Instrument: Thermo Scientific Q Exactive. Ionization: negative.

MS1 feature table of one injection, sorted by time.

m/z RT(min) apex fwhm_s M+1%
461.990 7.89 7.2e5 46 -
435.489 7.89 5.6e5 45 -
837.339 7.89 3.3e5 42 28
553.990 7.89 2.8e5 19 -
326.487 7.89 2.6e5 44 -
587.994 7.89 1.8e5 6 -
802.669 7.89 1.7e5 16 -
624.994 7.89 1.3e5 15 -
691.338 7.89 1.2e5 7 -
141.973 7.89 1.1e5 39 -
499.655 7.90 7.5e5 43 -
437.486 7.90 5.7e5 46 -
252.973 7.90 4.2e5 45 -
438.484 7.90 3.9e5 42 -
516.990 7.90 3.7e5 46 -
697.329 7.90 3.5e5 22 -
553.324 7.90 3.3e5 37 -
550.661 7.90 2.7e5 31 -
784.336 7.90 2.5e5 26 -
640.332 7.90 2.2e5 9 -
782.339 7.90 1.8e5 37 -
802.004 7.90 1.7e5 20 -
333.477 7.90 1.7e5 45 -
731.333 7.90 1.6e5 8 -
411.317 7.90 1.6e5 12 -
786.334 7.90 1.5e5 18 -
678.996 7.90 1.4e5 46 -
249.977 7.90 1.1e5 44 -
490.489 7.90 5.7e5 46 -
110.917 7.90 4.5e5 45 -
447.318 7.90 2.3e5 37 -
429.650 7.90 2.1e5 27 -
405.992 7.90 2.0e5 46 -
604.996 7.90 1.6e5 10 -
493.484 7.90 1.5e5 46 -
276.479 7.91 3.9e5 44 -
426.322 7.91 3.7e5 35 -
465.984 7.91 3.5e5 45 -
569.993 7.91 1.8e5 10 -
479.325 7.91 1.7e5 31 -
836.507 7.91 1.6e5 4 -
675.001 7.91 1.1e5 3 -
458.995 7.91 1.8e5 46 -
661.328 7.91 1.3e5 16 -
498.657 7.91 1.1e5 20 -
871.343 7.91 1.1e5 11 -
171.004 7.92 1.7e5 39 -
263.113 7.92 1.5e5 10 -
820.337 7.92 1.1e5 5 -
356.482 7.93 1.1e5 15 -
142.919 7.95 1.2e5 4 -
137.024 7.95 1.4e5 8 -
145.050 7.95 1.4e5 13 -
79.957 7.96 1.3e5 24 -
144.066 7.96 1.1e5 7 -
179.989 7.96 1.2e5 6 -
152.002 7.97 4.3e5 7 -
231.992 7.97 3.6e5 9 -
93.034 7.97 1.6e5 10 -
258.921 7.97 1.4e5 6 -
256.039 7.97 2.9e5 8 -
162.023 7.98 1.2e5 6 -
148.007 7.98 1.2e5 6 -
198.954 7.98 2.5e5 6 -
102.027 7.98 1.7e5 7 -
88.004 7.99 1.7e5 41 -
101.060 8.00 2.1e5 3 -
330.918 8.00 2.3e5 5 26
137.986 8.00 1.5e5 8 -
132.886 8.00 1.1e5 10 -
102.018 8.01 2.0e5 9 -
96.922 8.01 2.0e5 57 -
73.011 8.01 1.3e5 9 -
98.024 8.01 3.9e5 18 -
312.908 8.01 1.2e5 6 28
208.934 8.02 6.0e5 5 -
128.892 8.02 2.5e5 10 13
210.931 8.02 2.4e5 5 -
325.107 8.02 1.2e5 7 -
108.902 8.02 1.2e5 20 -
168.066 8.02 4.9e5 14 -
140.986 8.02 3.2e5 9 -
214.072 8.02 1.2e5 7 -
136.051 8.02 1.2e5 17 -
101.026 8.03 1.4e5 6 -
261.087 8.03 2.3e5 7 16
326.110 8.03 1.7e5 17 -
183.060 8.03 1.5e5 17 -
90.019 8.03 1.4e5 27 -
96.969 8.04 2.4e5 50 -
74.024 8.04 1.3e5 52 -
191.082 8.05 6.0e5 7 12
94.965 8.05 1.7e5 11 -
118.051 8.05 1.1e5 52 -
189.034 8.06 1.7e5 7 -
159.905 8.06 1.4e5 12 -
115.040 8.06 4.2e5 53 -
116.972 8.06 3.7e5 47 -
220.971 8.06 1.1e5 12 -
141.980 8.06 1.1e5 7 -
